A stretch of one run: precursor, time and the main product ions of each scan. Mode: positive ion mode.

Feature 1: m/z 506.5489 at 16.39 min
268.2990 : 1.000
256.2644 : 0.631
269.3061 : 0.274
257.2703 : 0.144
102.0911 : 0.095
109.1007 : 0.087
123.1192 : 0.077
266.2780 : 0.065
212.2342 : 0.053
270.3067 : 0.050
111.1140 : 0.045
184.2026 : 0.040
110.1091 : 0.037
226.2544 : 0.035
267.2869 : 0.033
156.1757 : 0.032
296.3010 : 0.029
270.2934 : 0.025
239.2399 : 0.024
464.4727 : 0.024
422.4258 : 0.023
170.1888 : 0.022

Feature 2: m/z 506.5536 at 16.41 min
268.3021 : 1.000
268.2918 : 0.329
256.2676 : 0.286
269.3068 : 0.198
256.2568 : 0.135
257.2647 : 0.086
266.2857 : 0.071
116.1097 : 0.064
109.0990 : 0.062
123.1171 : 0.050
270.3242 : 0.042
267.2814 : 0.039
239.2431 : 0.039
111.1162 : 0.033
198.2243 : 0.033
170.1947 : 0.032
184.2113 : 0.031
130.1240 : 0.031
269.2920 : 0.030
436.4554 : 0.029
240.2399 : 0.029
270.3097 : 0.027

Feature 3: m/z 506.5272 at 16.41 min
268.3000 : 1.000
256.2626 : 0.491
506.5265 : 0.256
102.0926 : 0.135
257.2644 : 0.132
269.2998 : 0.125
109.0999 : 0.073
123.1168 : 0.068
269.3123 : 0.067
212.2381 : 0.061
111.1198 : 0.052
266.2821 : 0.051
170.1933 : 0.045
270.3076 : 0.031
149.0469 : 0.029
198.2248 : 0.029
184.2032 : 0.028
239.2316 : 0.028
156.1774 : 0.025
142.1562 : 0.023
151.1413 : 0.022
100.1091 : 0.021

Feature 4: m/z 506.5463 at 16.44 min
268.2992 : 1.000
256.2628 : 0.510
269.3079 : 0.090
269.2960 : 0.069
109.0979 : 0.068
267.2910 : 0.052
257.2737 : 0.042
142.1595 : 0.032
102.0913 : 0.029
111.1165 : 0.028
266.2879 : 0.027
464.4827 : 0.026
239.2413 : 0.025
170.1890 : 0.025
270.3101 : 0.024
257.2608 : 0.022
151.0463 : 0.021
156.1717 : 0.021
394.2900 : 0.019
116.1123 : 0.018
184.2002 : 0.017
227.2505 : 0.017

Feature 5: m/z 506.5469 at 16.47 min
268.2999 : 1.000
256.2662 : 0.445
269.3089 : 0.117
269.2974 : 0.099
111.1179 : 0.099
239.2369 : 0.057
266.2865 : 0.052
257.2786 : 0.047
257.2608 : 0.044
109.1029 : 0.043
267.2871 : 0.040
102.0893 : 0.035
130.1205 : 0.026
270.3166 : 0.025
184.2098 : 0.025
156.1765 : 0.022
123.1138 : 0.021
116.1096 : 0.020
144.1372 : 0.020
112.1191 : 0.018
142.1616 : 0.017
184.1990 : 0.016

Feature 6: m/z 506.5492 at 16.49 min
268.2997 : 1.000
256.2690 : 0.286
256.2578 : 0.281
269.3017 : 0.213
257.2680 : 0.094
123.1165 : 0.053
109.0982 : 0.036
102.0921 : 0.035
111.1188 : 0.033
116.1066 : 0.031
142.1562 : 0.028
158.1565 : 0.028
270.3178 : 0.026
198.2171 : 0.023
170.1938 : 0.023
239.2371 : 0.022
267.2854 : 0.019
229.2487 : 0.018
266.2872 : 0.017
109.1070 : 0.017
102.0839 : 0.017
184.2053 : 0.015

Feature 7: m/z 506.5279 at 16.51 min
268.3016 : 1.000
256.2628 : 0.458
506.5226 : 0.116
257.2661 : 0.099
269.3111 : 0.090
269.3000 : 0.082
111.1160 : 0.072
270.3152 : 0.043
116.1062 : 0.038
239.2444 : 0.032
102.0897 : 0.032
128.1446 : 0.030
266.2831 : 0.028
109.1082 : 0.026
184.2016 : 0.023
123.1220 : 0.023
156.1754 : 0.022
184.2136 : 0.022
239.2307 : 0.019
267.2891 : 0.019
228.2291 : 0.018
258.2591 : 0.018

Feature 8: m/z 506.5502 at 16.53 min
268.3015 : 1.000
256.2650 : 0.417
269.3036 : 0.171
257.2682 : 0.096
102.0913 : 0.063
269.3123 : 0.062
109.1009 : 0.056
123.1156 : 0.041
116.1092 : 0.040
111.1178 : 0.038
270.3088 : 0.035
198.2245 : 0.035
184.2092 : 0.030
137.1372 : 0.030
142.1607 : 0.029
239.2321 : 0.022
156.1790 : 0.019
266.2939 : 0.018
257.2560 : 0.017
124.1230 : 0.015
266.2770 : 0.014
171.2024 : 0.013

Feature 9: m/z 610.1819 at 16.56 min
266.9969 : 1.000
281.0528 : 0.979
221.0844 : 0.732
355.0684 : 0.722
267.0071 : 0.530
400.9889 : 0.512
149.0453 : 0.505
268.9801 : 0.406
285.0134 : 0.385
282.0534 : 0.228
326.9746 : 0.195
400.9716 : 0.193
356.0794 : 0.182
267.9926 : 0.167
268.0027 : 0.161
223.0853 : 0.146
147.0702 : 0.125
283.0474 : 0.121
268.9980 : 0.115
282.0386 : 0.113
265.0286 : 0.111
207.0338 : 0.094

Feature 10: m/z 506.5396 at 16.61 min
268.3001 : 1.000
256.2720 : 0.213
269.3065 : 0.149
256.2597 : 0.146
102.0907 : 0.083
257.2681 : 0.075
111.1161 : 0.066
266.2864 : 0.040
270.3069 : 0.031
239.2386 : 0.031
184.2066 : 0.026
269.2878 : 0.024
109.0995 : 0.022
125.1339 : 0.020
156.1773 : 0.019
116.1074 : 0.019
212.2431 : 0.015
284.2900 : 0.015
170.1933 : 0.014
123.1179 : 0.013
184.0305 : 0.012
380.3792 : 0.012

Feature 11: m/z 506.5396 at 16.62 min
268.2992 : 1.000
256.2638 : 0.535
269.3035 : 0.332
268.3091 : 0.279
111.1157 : 0.111
269.2940 : 0.081
102.0922 : 0.072
109.0998 : 0.071
257.2644 : 0.061
270.3213 : 0.045
226.2526 : 0.043
123.1183 : 0.041
184.2022 : 0.032
239.2346 : 0.032
128.1416 : 0.031
240.2442 : 0.030
142.1593 : 0.028
296.2861 : 0.028
256.2418 : 0.027
170.1902 : 0.026
266.2678 : 0.025
116.1054 : 0.024

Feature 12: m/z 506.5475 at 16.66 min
268.3018 : 1.000
256.2640 : 0.402
269.3033 : 0.195
257.2654 : 0.057
111.1187 : 0.043
102.0937 : 0.040
226.2535 : 0.037
130.1203 : 0.031
124.1195 : 0.030
184.1998 : 0.025
116.1105 : 0.024
221.2279 : 0.024
184.2091 : 0.022
128.1413 : 0.019
109.1031 : 0.018
170.1880 : 0.017
109.0942 : 0.016
268.2268 : 0.016
360.1436 : 0.014
128.1464 : 0.014
198.2226 : 0.013
182.1938 : 0.012

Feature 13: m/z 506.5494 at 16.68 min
268.3022 : 1.000
256.2649 : 0.466
269.3057 : 0.208
257.2713 : 0.085
111.1173 : 0.065
184.2096 : 0.051
109.0995 : 0.047
156.1718 : 0.028
239.2384 : 0.026
170.1904 : 0.024
408.4317 : 0.022
226.2457 : 0.021
185.2117 : 0.018
103.0764 : 0.017
267.2939 : 0.017
142.1617 : 0.016
116.1105 : 0.016
313.3193 : 0.016
102.0911 : 0.015
198.2308 : 0.015
452.4739 : 0.015
226.2554 : 0.015

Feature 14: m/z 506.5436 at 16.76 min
268.3015 : 1.000
256.2639 : 0.396
269.3023 : 0.169
257.2661 : 0.075
102.0913 : 0.053
266.2834 : 0.047
170.1876 : 0.039
269.3150 : 0.034
239.2380 : 0.031
142.1594 : 0.030
109.0969 : 0.022
198.2327 : 0.022
111.1170 : 0.019
267.2920 : 0.019
198.2148 : 0.018
109.1042 : 0.017
296.2930 : 0.016
130.1200 : 0.014
256.2439 : 0.013
270.3212 : 0.013
314.2744 : 0.013
125.1316 : 0.013

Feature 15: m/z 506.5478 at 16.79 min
268.3008 : 1.000
256.2667 : 0.310
269.3062 : 0.196
256.2572 : 0.190
257.2617 : 0.110
109.1007 : 0.082
102.0931 : 0.055
270.3129 : 0.051
111.1171 : 0.046
239.2406 : 0.045
116.1093 : 0.038
156.1792 : 0.038
142.1590 : 0.036
239.2324 : 0.035
266.2816 : 0.031
212.2417 : 0.024
170.1993 : 0.023
154.1603 : 0.018
198.2271 : 0.018
258.2687 : 0.017
112.1242 : 0.016
100.1083 : 0.016

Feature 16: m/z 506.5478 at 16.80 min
268.3024 : 1.000
256.2656 : 0.460
269.3029 : 0.193
239.2381 : 0.051
257.2726 : 0.048
270.3194 : 0.047
123.1165 : 0.039
109.1010 : 0.034
212.2391 : 0.031
257.2646 : 0.029
239.2280 : 0.025
170.1870 : 0.024
198.2216 : 0.024
142.1625 : 0.019
114.1301 : 0.019
266.2925 : 0.018
284.2900 : 0.018
170.1987 : 0.018
380.3824 : 0.018
112.1201 : 0.016
111.1179 : 0.016
102.0917 : 0.016

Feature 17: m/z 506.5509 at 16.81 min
268.3020 : 1.000
256.2639 : 0.406
269.3049 : 0.220
111.1175 : 0.059
257.2738 : 0.058
506.5468 : 0.039
111.1119 : 0.039
116.1101 : 0.035
109.1008 : 0.035
198.2265 : 0.032
102.0917 : 0.028
123.1161 : 0.027
239.2377 : 0.027
128.1443 : 0.026
109.1059 : 0.024
198.2183 : 0.022
270.3083 : 0.022
184.2037 : 0.022
184.2166 : 0.019
170.1894 : 0.016
267.2944 : 0.014
423.4334 : 0.014

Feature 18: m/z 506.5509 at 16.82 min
268.3008 : 1.000
256.2656 : 0.364
269.3050 : 0.224
102.0924 : 0.089
257.2690 : 0.080
109.0997 : 0.050
239.2357 : 0.043
266.2865 : 0.037
142.1641 : 0.028
116.1056 : 0.028
111.1164 : 0.027
270.3094 : 0.027
123.1166 : 0.025
184.2085 : 0.024
170.1913 : 0.023
267.2868 : 0.022
226.2579 : 0.019
125.1336 : 0.016
198.2227 : 0.016
366.3774 : 0.015
128.1420 : 0.015
268.2622 : 0.013

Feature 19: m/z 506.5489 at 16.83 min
268.3007 : 1.000
256.2690 : 0.217
256.2588 : 0.207
269.3039 : 0.205
111.1169 : 0.094
257.2722 : 0.072
102.0910 : 0.058
109.1048 : 0.043
267.2881 : 0.042
266.2826 : 0.030
100.0713 : 0.026
239.2368 : 0.024
269.2838 : 0.022
123.1149 : 0.021
270.3104 : 0.015
238.2507 : 0.015
394.4031 : 0.015
296.3124 : 0.015
226.2522 : 0.012
198.2203 : 0.012
239.2443 : 0.011
109.0954 : 0.011

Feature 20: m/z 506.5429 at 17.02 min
268.3021 : 1.000
256.2609 : 0.281
269.3094 : 0.194
266.2809 : 0.089
267.2900 : 0.086
109.1005 : 0.081
111.1186 : 0.079
506.5409 : 0.077
256.2740 : 0.060
269.2926 : 0.054
114.1301 : 0.052
266.2935 : 0.045
102.0915 : 0.041
257.2721 : 0.029
123.1136 : 0.029
239.2487 : 0.027
239.2353 : 0.026
270.3147 : 0.025
110.1055 : 0.024
129.1498 : 0.023
257.2598 : 0.023
151.1472 : 0.021

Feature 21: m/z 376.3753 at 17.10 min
112.0756 : 1.000
138.0919 : 0.412
166.1247 : 0.207
109.1000 : 0.146
140.1095 : 0.108
306.2819 : 0.063
348.3662 : 0.053
154.1225 : 0.051
124.1114 : 0.047
139.1016 : 0.047
113.0769 : 0.047
278.2446 : 0.037
113.0833 : 0.036
222.1864 : 0.035
152.1080 : 0.035
121.0996 : 0.033
128.1093 : 0.033
133.1021 : 0.032
137.1322 : 0.031
278.2609 : 0.030
194.1572 : 0.030
123.0813 : 0.029

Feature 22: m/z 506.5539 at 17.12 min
268.3008 : 1.000
256.2604 : 0.231
269.3046 : 0.204
257.2712 : 0.171
111.1178 : 0.156
266.2863 : 0.136
256.2737 : 0.107
109.1009 : 0.082
123.1172 : 0.071
267.2927 : 0.055
239.2388 : 0.039
409.4228 : 0.032
170.1938 : 0.030
102.0883 : 0.026
124.1170 : 0.026
198.2222 : 0.025
157.1826 : 0.021
125.1345 : 0.015
100.1102 : 0.015
156.1754 : 0.015
142.1636 : 0.014
240.2412 : 0.014

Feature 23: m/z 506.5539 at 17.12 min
268.2992 : 1.000
256.2657 : 0.212
256.2548 : 0.097
109.1002 : 0.091
267.2842 : 0.081
269.3060 : 0.081
266.2843 : 0.072
257.2675 : 0.070
266.2970 : 0.063
111.1179 : 0.052
184.2085 : 0.044
123.1155 : 0.042
267.2942 : 0.037
156.1787 : 0.032
125.1314 : 0.031
142.1553 : 0.029
170.1944 : 0.029
269.2905 : 0.025
198.2285 : 0.024
270.2973 : 0.022
266.2708 : 0.017
380.3879 : 0.016

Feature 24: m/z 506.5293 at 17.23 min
268.2991 : 1.000
256.2598 : 0.251
269.3025 : 0.148
256.2717 : 0.138
266.2861 : 0.092
267.2878 : 0.078
109.1025 : 0.069
257.2750 : 0.054
257.2627 : 0.050
111.1207 : 0.042
226.2504 : 0.034
123.1160 : 0.032
269.2884 : 0.031
142.1583 : 0.027
169.0709 : 0.025
109.1086 : 0.025
116.1089 : 0.025
226.2646 : 0.024
111.1148 : 0.023
198.2225 : 0.023
125.1326 : 0.019
239.2332 : 0.019

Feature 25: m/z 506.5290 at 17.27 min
268.2988 : 1.000
256.2641 : 0.213
269.3035 : 0.140
266.2849 : 0.062
257.2672 : 0.053
110.1014 : 0.046
109.1046 : 0.036
267.2868 : 0.036
270.3086 : 0.031
239.2349 : 0.029
111.1144 : 0.026
184.2027 : 0.022
111.1213 : 0.022
240.2396 : 0.021
156.1740 : 0.019
212.2440 : 0.019
269.3200 : 0.019
109.0920 : 0.017
266.2754 : 0.016
212.2321 : 0.016
156.1852 : 0.015
116.1120 : 0.014

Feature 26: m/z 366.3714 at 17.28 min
366.3711 : 1.000
310.3092 : 0.929
311.3130 : 0.265
284.2941 : 0.104
310.3325 : 0.061
310.2782 : 0.059
311.3359 : 0.042
121.1019 : 0.036
233.2258 : 0.032
281.2761 : 0.032
311.2908 : 0.031
107.0830 : 0.026
312.3048 : 0.025
292.2876 : 0.022
212.1875 : 0.022
256.2722 : 0.021
142.1604 : 0.019
143.1230 : 0.018
122.0902 : 0.016
119.0900 : 0.016
309.9490 : 0.015
292.2981 : 0.015

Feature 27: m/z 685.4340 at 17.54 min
685.4295 : 1.000
509.1159 : 0.052
117.0692 : 0.048
149.0439 : 0.045
324.9839 : 0.042
535.2845 : 0.041
342.0120 : 0.040
487.3580 : 0.038
413.2524 : 0.037
330.1252 : 0.036
572.4216 : 0.036
205.1241 : 0.035
657.6154 : 0.034
163.1549 : 0.029
436.4054 : 0.026
372.2778 : 0.024
535.3242 : 0.019
266.3256 : 0.017

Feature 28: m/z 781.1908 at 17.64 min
781.1833 : 1.000
184.0724 : 0.069
184.0842 : 0.036
595.9112 : 0.016
358.0640 : 0.015
146.9886 : 0.012
672.1451 : 0.009
484.3702 : 0.009
779.6335 : 0.008
270.9708 : 0.007
412.8081 : 0.007
344.0228 : 0.007
150.0423 : 0.007
577.5289 : 0.006
723.5056 : 0.006
344.0042 : 0.006
280.9506 : 0.006
767.1829 : 0.006
282.0636 : 0.006
343.0162 : 0.006
283.3248 : 0.006
283.2636 : 0.005

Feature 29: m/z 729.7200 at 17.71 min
352.3594 : 1.000
378.3725 : 0.468
687.4523 : 0.331
378.3592 : 0.301
687.4258 : 0.269
379.3757 : 0.203
352.3395 : 0.149
353.3504 : 0.140
686.4221 : 0.111
335.2260 : 0.093
353.3711 : 0.085
631.5037 : 0.072
354.3622 : 0.071
336.3276 : 0.068
285.1082 : 0.057
689.4540 : 0.056
688.4527 : 0.055
688.4265 : 0.052
342.0211 : 0.049
561.4344 : 0.047
686.3506 : 0.045
617.1077 : 0.044

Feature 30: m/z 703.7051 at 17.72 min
352.3579 : 1.000
353.3629 : 0.218
495.2649 : 0.135
353.3800 : 0.066
439.1937 : 0.054
327.0819 : 0.045
439.2125 : 0.043
496.2811 : 0.040
383.1572 : 0.035
495.2351 : 0.029
328.0719 : 0.029
383.1399 : 0.026
551.3251 : 0.024
440.2033 : 0.022
576.3654 : 0.022
384.1477 : 0.020
328.0910 : 0.019
354.3578 : 0.018
193.0431 : 0.016
440.1829 : 0.015
352.3206 : 0.015
170.1506 : 0.012

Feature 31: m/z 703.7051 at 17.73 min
352.3577 : 1.000
353.3623 : 0.279
495.2719 : 0.104
383.1384 : 0.088
495.2499 : 0.054
439.1973 : 0.048
553.3326 : 0.031
495.2909 : 0.030
383.1508 : 0.027
352.3886 : 0.025
551.3096 : 0.021
112.1216 : 0.020
412.3631 : 0.019
440.2120 : 0.018
251.0434 : 0.018
441.2021 : 0.017
439.2217 : 0.017
201.1772 : 0.015
384.1425 : 0.015
189.1660 : 0.015
211.0464 : 0.015
496.2703 : 0.015

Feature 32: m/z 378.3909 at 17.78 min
112.0758 : 1.000
310.3127 : 0.443
154.1227 : 0.201
311.3155 : 0.134
168.1425 : 0.074
140.1110 : 0.073
210.1864 : 0.070
168.1356 : 0.059
113.0792 : 0.059
140.1046 : 0.052
142.1259 : 0.049
256.2726 : 0.048
156.1397 : 0.044
109.1010 : 0.044
310.2849 : 0.042
287.1893 : 0.036
182.1526 : 0.035
336.3569 : 0.034
182.1609 : 0.033
275.2718 : 0.031
252.2416 : 0.025
107.0867 : 0.024

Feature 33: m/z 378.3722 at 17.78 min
112.0766 : 1.000
378.3700 : 0.989
310.3084 : 0.346
113.0804 : 0.156
140.1069 : 0.148
310.3198 : 0.113
154.1280 : 0.087
154.1197 : 0.082
168.1354 : 0.055
135.1162 : 0.053
196.1688 : 0.043
182.1578 : 0.040
156.1390 : 0.039
311.3237 : 0.036
196.1777 : 0.036
336.3132 : 0.036
100.0725 : 0.034
127.0933 : 0.033
224.2035 : 0.033
210.1795 : 0.031
311.3138 : 0.031
127.1014 : 0.030

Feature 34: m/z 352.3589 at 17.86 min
112.0721 : 1.000
156.1360 : 0.768
250.9597 : 0.649
170.1575 : 0.604
141.1110 : 0.457
250.9781 : 0.439
140.1055 : 0.403
157.1481 : 0.393
142.9362 : 0.366
140.1168 : 0.302
142.1169 : 0.302
198.1868 : 0.302
184.8927 : 0.284
197.1766 : 0.284
268.9794 : 0.275
350.3444 : 0.238
186.0656 : 0.229
213.8881 : 0.229
223.1452 : 0.229
178.9610 : 0.201
112.0829 : 0.183
301.6988 : 0.183

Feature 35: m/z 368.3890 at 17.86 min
312.3251 : 1.000
368.3849 : 0.730
102.0912 : 0.171
313.3318 : 0.169
116.1062 : 0.127
100.0759 : 0.056
314.3362 : 0.050
172.1678 : 0.037
153.1272 : 0.030
144.1293 : 0.022
281.0563 : 0.021
103.0927 : 0.019
313.3539 : 0.019
200.2001 : 0.016
242.2492 : 0.015
145.1370 : 0.015
366.3661 : 0.015
285.3082 : 0.014
323.3129 : 0.013
104.0966 : 0.012
228.2231 : 0.012
130.1259 : 0.010

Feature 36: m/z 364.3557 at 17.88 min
364.3560 : 1.000
312.3236 : 0.199
124.0751 : 0.099
126.0903 : 0.072
312.3452 : 0.047
138.0889 : 0.031
102.0912 : 0.018
123.1201 : 0.018
134.0977 : 0.017
324.3639 : 0.014
284.2949 : 0.013
168.1386 : 0.013
111.0783 : 0.011
140.0992 : 0.011
102.0982 : 0.010
322.3442 : 0.010
114.0912 : 0.010
172.1758 : 0.010
191.1758 : 0.009
268.7634 : 0.009
315.8903 : 0.009
203.0557 : 0.009

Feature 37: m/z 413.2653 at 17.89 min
302.2833 : 1.000
303.2902 : 0.618
330.2831 : 0.357
302.2687 : 0.215
162.1306 : 0.191
218.1859 : 0.174
162.1234 : 0.159
188.1054 : 0.142
135.1067 : 0.118
186.8927 : 0.118
304.3066 : 0.109
189.0203 : 0.084
176.0942 : 0.080
288.2200 : 0.077
246.2224 : 0.072
312.2731 : 0.060
314.3386 : 0.060
331.2820 : 0.060
134.0569 : 0.058
244.2122 : 0.058
134.0907 : 0.056
253.1610 : 0.056

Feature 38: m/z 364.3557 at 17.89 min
364.3575 : 1.000
312.3246 : 0.209
124.0788 : 0.066
126.0980 : 0.052
102.0909 : 0.040
124.0700 : 0.023
116.1082 : 0.022
107.0868 : 0.017
102.0973 : 0.015
135.1174 : 0.015
109.0991 : 0.014
130.1271 : 0.014
158.1580 : 0.014
263.0347 : 0.012
196.1854 : 0.010
121.1080 : 0.009
140.1101 : 0.009
353.3240 : 0.009
228.2419 : 0.009
172.1671 : 0.008
123.1184 : 0.008
214.2195 : 0.008

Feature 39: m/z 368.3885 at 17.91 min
312.3277 : 1.000
368.3866 : 0.517
313.3378 : 0.373
312.3170 : 0.357
158.1326 : 0.127
172.1682 : 0.107
124.0828 : 0.082
186.1831 : 0.076
144.1381 : 0.073
200.1956 : 0.067
126.0731 : 0.051
313.3254 : 0.050
109.0993 : 0.040
250.9882 : 0.040

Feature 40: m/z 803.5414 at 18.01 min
413.2692 : 1.000
414.2661 : 0.300
301.1393 : 0.269
146.9796 : 0.203
413.2470 : 0.159
258.8938 : 0.154
301.1253 : 0.111
196.0623 : 0.099
414.2198 : 0.099
523.3777 : 0.099
119.0833 : 0.091
192.0270 : 0.091
562.4619 : 0.089
737.5737 : 0.085
200.8609 : 0.081
415.2638 : 0.081
121.1084 : 0.079
274.1414 : 0.077
542.1086 : 0.077
302.1352 : 0.075
748.2360 : 0.075
184.8867 : 0.073

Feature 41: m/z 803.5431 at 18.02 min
413.2643 : 1.000
301.1385 : 0.139
189.0177 : 0.124
407.2858 : 0.109
413.2881 : 0.096
171.0160 : 0.081
414.2765 : 0.081
550.3857 : 0.080
109.1014 : 0.059
413.3278 : 0.055
303.2286 : 0.052
503.2300 : 0.047
193.2150 : 0.046
467.1005 : 0.046
301.1230 : 0.044
301.1611 : 0.043
161.1353 : 0.041
302.1454 : 0.041
380.9704 : 0.041
503.2115 : 0.039
184.8973 : 0.033
279.7107 : 0.032

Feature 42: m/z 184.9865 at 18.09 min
102.9566 : 1.000
101.9552 : 0.353
104.9538 : 0.282
166.0751 : 0.254
120.9650 : 0.216
102.9501 : 0.214
101.9614 : 0.200
119.9670 : 0.173
118.9755 : 0.123
105.0711 : 0.116
104.9586 : 0.108
124.0152 : 0.102
164.8722 : 0.092
100.9570 : 0.085
122.9610 : 0.085
105.9601 : 0.071
122.9671 : 0.066
102.0157 : 0.052
100.9488 : 0.043
141.9896 : 0.043

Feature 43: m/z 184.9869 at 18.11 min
111.0227 : 1.000
112.0191 : 0.441
102.9547 : 0.390
111.0141 : 0.380
111.0408 : 0.273
110.0137 : 0.187
100.0273 : 0.127
161.0602 : 0.125
120.9649 : 0.124
131.0183 : 0.124
115.0131 : 0.115
102.9619 : 0.101
161.9174 : 0.100
100.0915 : 0.089
161.0435 : 0.079
116.9867 : 0.072
130.0106 : 0.065
99.9712 : 0.064
100.9535 : 0.062
180.0475 : 0.060
138.0352 : 0.057
101.9586 : 0.055

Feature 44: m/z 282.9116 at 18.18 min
190.8752 : 1.000
172.8651 : 0.623
218.8723 : 0.251
172.8574 : 0.221
110.0180 : 0.202
113.9604 : 0.195
156.8625 : 0.190
156.8963 : 0.183
168.0962 : 0.181
201.0551 : 0.176
206.0046 : 0.131
133.0486 : 0.119
205.8958 : 0.114
172.8739 : 0.113
156.8742 : 0.102
161.9239 : 0.102
163.8862 : 0.102
189.8772 : 0.095
213.8906 : 0.093
208.8993 : 0.086
160.9096 : 0.083
159.8941 : 0.078

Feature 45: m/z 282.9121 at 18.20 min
172.8608 : 1.000
190.8779 : 0.836
213.8888 : 0.421
200.8611 : 0.289
213.8957 : 0.191
218.8723 : 0.190
208.8820 : 0.178
113.9661 : 0.154
174.8801 : 0.147
191.8694 : 0.135
156.8715 : 0.087
191.8811 : 0.084
174.8675 : 0.083
178.9235 : 0.079
241.8833 : 0.079
134.1009 : 0.074
160.8786 : 0.064
170.8649 : 0.064
173.8722 : 0.064
156.8597 : 0.062
143.0505 : 0.060
147.9352 : 0.060

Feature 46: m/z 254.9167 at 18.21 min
156.8684 : 1.000
174.8770 : 0.920
113.9623 : 0.326
214.8923 : 0.300
155.8610 : 0.271
148.9793 : 0.261
174.8696 : 0.249
189.8678 : 0.193
190.8773 : 0.193
139.8707 : 0.180
202.8786 : 0.157
139.8806 : 0.155
156.8784 : 0.154
171.8530 : 0.140
172.8682 : 0.132
186.8626 : 0.129
197.8924 : 0.119
175.8777 : 0.118
175.8880 : 0.116
154.8674 : 0.114
189.9169 : 0.114
198.8978 : 0.109

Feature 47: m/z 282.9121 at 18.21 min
172.8638 : 1.000
190.8755 : 0.690
172.8701 : 0.320
156.8729 : 0.284
174.8789 : 0.261
113.9650 : 0.231
173.8687 : 0.199
190.8627 : 0.125
213.8939 : 0.123
213.8827 : 0.106
208.8793 : 0.092
200.8612 : 0.089
173.8583 : 0.088
174.8652 : 0.081
174.8956 : 0.075
198.8921 : 0.075
127.0075 : 0.067
122.0187 : 0.064
191.8716 : 0.064
157.8778 : 0.063
191.8794 : 0.062
158.8929 : 0.059

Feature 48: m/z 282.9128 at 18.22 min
172.8654 : 1.000
190.8730 : 0.978
190.8835 : 0.476
172.8721 : 0.422
173.8665 : 0.370
113.9601 : 0.260
231.9069 : 0.164
218.8698 : 0.161
174.8788 : 0.157
213.8847 : 0.151
208.8835 : 0.149
174.8877 : 0.144
209.8870 : 0.141
155.8639 : 0.139
113.9658 : 0.136
156.8776 : 0.132
201.8564 : 0.132
143.0504 : 0.108
180.8954 : 0.107
200.8591 : 0.091
191.8813 : 0.087
158.9123 : 0.078

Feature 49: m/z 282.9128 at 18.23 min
190.8764 : 1.000
172.8654 : 0.950
113.9645 : 0.469
156.8680 : 0.211
191.8728 : 0.143
200.8585 : 0.140
173.8663 : 0.133
201.0589 : 0.102
189.8779 : 0.096
191.8841 : 0.087
208.8870 : 0.087
214.8901 : 0.080
219.8764 : 0.078
156.8746 : 0.071
160.9091 : 0.064
174.8831 : 0.061
160.8822 : 0.061
99.9630 : 0.055
174.8753 : 0.055
218.8666 : 0.054
154.8619 : 0.052
175.0131 : 0.048

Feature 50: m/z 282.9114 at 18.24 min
172.8658 : 1.000
190.8783 : 0.923
113.9644 : 0.420
172.8592 : 0.382
190.8703 : 0.278
113.9599 : 0.216
184.8592 : 0.171
156.8743 : 0.171
173.8698 : 0.166
110.0240 : 0.155
158.9273 : 0.155
200.8590 : 0.137
131.9768 : 0.130
159.8726 : 0.125
190.9280 : 0.114
192.8957 : 0.114
213.9008 : 0.110
173.8628 : 0.099
218.8707 : 0.094
174.8707 : 0.093
208.8744 : 0.088
162.9321 : 0.074

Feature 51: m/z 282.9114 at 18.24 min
172.8622 : 1.000
190.8765 : 0.599
113.9646 : 0.250
172.8440 : 0.218
114.9650 : 0.196
213.8867 : 0.193
172.8715 : 0.167
174.8614 : 0.136
192.8871 : 0.131
191.8755 : 0.130
183.9017 : 0.108
208.8824 : 0.098
189.8688 : 0.086
204.9174 : 0.086
176.8857 : 0.083
274.8303 : 0.082
225.0799 : 0.069
158.8739 : 0.067
221.0731 : 0.066
192.8698 : 0.061
113.9729 : 0.058
200.8615 : 0.054

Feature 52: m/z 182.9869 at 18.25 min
110.0206 : 1.000
113.9641 : 0.495
109.0230 : 0.434
111.0236 : 0.180
100.9614 : 0.145
147.9741 : 0.143
113.0238 : 0.109
128.9688 : 0.098
100.9525 : 0.078
139.0192 : 0.054
140.0531 : 0.050
143.8591 : 0.050
101.9622 : 0.046

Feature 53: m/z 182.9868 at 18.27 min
110.0200 : 1.000
113.9612 : 0.404
141.9617 : 0.259
111.0266 : 0.127
116.0163 : 0.120
116.9495 : 0.096
160.9613 : 0.087
147.9797 : 0.085
113.9511 : 0.078
119.9721 : 0.071
109.0198 : 0.065
113.9689 : 0.065
119.0318 : 0.056
100.9618 : 0.053
111.9669 : 0.042
126.9755 : 0.040
114.9649 : 0.036
159.9742 : 0.034
100.9521 : 0.033
130.0139 : 0.033
157.0186 : 0.033

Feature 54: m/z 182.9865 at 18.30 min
110.0208 : 1.000
111.0209 : 0.220
113.9615 : 0.194
156.9804 : 0.137
158.9570 : 0.112
121.0146 : 0.107
110.1242 : 0.098
118.9584 : 0.093
161.0683 : 0.082
111.0163 : 0.081
180.9466 : 0.081
109.0247 : 0.074
100.0800 : 0.064
141.8660 : 0.052
100.9583 : 0.045
112.0209 : 0.036
99.9364 : 0.034
99.9680 : 0.034

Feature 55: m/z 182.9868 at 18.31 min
110.0196 : 1.000
113.9658 : 0.456
111.0215 : 0.332
100.9606 : 0.149
100.9524 : 0.144
114.9671 : 0.121
101.9671 : 0.120
109.0209 : 0.107
139.0384 : 0.107
141.9586 : 0.098
112.0198 : 0.077
124.8932 : 0.074
158.9639 : 0.069
102.0301 : 0.058
102.0405 : 0.058
149.9551 : 0.051
142.0377 : 0.049
131.9254 : 0.046
140.9942 : 0.046
147.9678 : 0.046
118.9643 : 0.029

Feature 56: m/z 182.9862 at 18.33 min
110.0201 : 1.000
111.0209 : 0.318
100.9560 : 0.315
109.0220 : 0.147
113.9683 : 0.147
139.0387 : 0.107
139.0031 : 0.079
163.9936 : 0.071
103.9566 : 0.067
118.9682 : 0.064
141.9561 : 0.062
126.9689 : 0.056
131.9751 : 0.051
127.9655 : 0.049
149.9832 : 0.048
125.9746 : 0.042
168.9249 : 0.027
100.9318 : 0.026
164.9696 : 0.026

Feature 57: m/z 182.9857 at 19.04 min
113.9662 : 1.000
100.9320 : 0.197
131.9748 : 0.146
108.9628 : 0.134
114.9665 : 0.120
100.9582 : 0.079
158.9609 : 0.060
154.9942 : 0.046

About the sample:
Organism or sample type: Piper nigrum
MS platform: Xevo G2 Q-Tof
Sample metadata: extract: methanol; material: plant fruit; method: positive ion mode, C18, Xevo G2 Q-TOF
Study: LC-MS/MS data from 337 Medicinal Plants listed in Korean Pharmacopeia
Keywords: medicinal plants
